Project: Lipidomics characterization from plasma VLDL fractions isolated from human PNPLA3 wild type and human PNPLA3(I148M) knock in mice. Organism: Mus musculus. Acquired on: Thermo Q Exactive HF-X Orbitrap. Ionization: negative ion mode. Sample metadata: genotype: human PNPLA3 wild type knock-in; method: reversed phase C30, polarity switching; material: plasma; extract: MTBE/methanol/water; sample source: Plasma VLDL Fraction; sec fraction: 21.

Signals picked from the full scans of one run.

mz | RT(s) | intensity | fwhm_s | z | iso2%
399.1500 | 1299 | 6.2e4 | 8 | - | -
353.9548 | 1299 | 2.2e5 | 13 | - | -
278.1109 | 1299 | 1.1e5 | 70 | - | -
253.0890 | 1299 | 1.1e5 | 13 | - | -
264.9342 | 1299 | 9.7e4 | 6 | - | -
578.8693 | 1299 | 9.2e4 | 14 | - | -
401.9255 | 1299 | 9.1e4 | 11 | - | -
249.1202 | 1299 | 9.1e4 | 19 | - | -
361.1485 | 1299 | 7.7e4 | 22 | - | -
362.9414 | 1299 | 7.7e4 | 11 | - | -
402.8852 | 1299 | 7.0e4 | 9 | - | -
715.6134 | 1299 | 6.9e4 | 8 | - | -
286.0272 | 1299 | 6.8e4 | 7 | - | -
566.8921 | 1299 | 6.2e4 | 15 | - | -
540.8583 | 1300 | 1.9e5 | 12 | - | -
696.6582 | 1300 | 1.3e5 | 18 | - | -
439.8891 | 1300 | 1.1e5 | 29 | - | -
572.8221 | 1300 | 1.1e5 | 10 | - | -
221.1543 | 1300 | 1.1e5 | 17 | - | -
213.0989 | 1300 | 1.1e5 | 13 | - | -
514.9215 | 1300 | 1.1e5 | 22 | - | -
456.8982 | 1300 | 1.0e5 | 15 | - | -
315.1426 | 1300 | 9.1e4 | 33 | - | -
402.9853 | 1300 | 8.9e4 | 12 | - | -
267.0105 | 1300 | 8.6e4 | 19 | - | -
779.7489 | 1300 | 8.5e4 | 20 | - | -
321.9441 | 1300 | 8.5e4 | 7 | - | -
365.1348 | 1300 | 8.4e4 | 12 | - | -
301.0769 | 1300 | 7.8e4 | 9 | - | -
494.8530 | 1300 | 7.5e4 | 5 | - | -
357.2276 | 1300 | 7.2e4 | 13 | - | -
653.6088 | 1300 | 7.0e4 | 13 | - | -
264.0956 | 1300 | 6.7e4 | 3 | - | -
209.1543 | 1301 | 1.9e5 | 18 | - | -
644.9613 | 1301 | 1.2e5 | 17 | - | -
724.6903 | 1301 | 1.0e5 | 11 | - | -
250.1597 | 1301 | 9.4e4 | 9 | - | -
396.8915 | 1301 | 9.1e4 | 8 | - | -
385.1347 | 1301 | 8.0e4 | 8 | - | -
246.1211 | 1301 | 7.6e4 | 11 | - | -
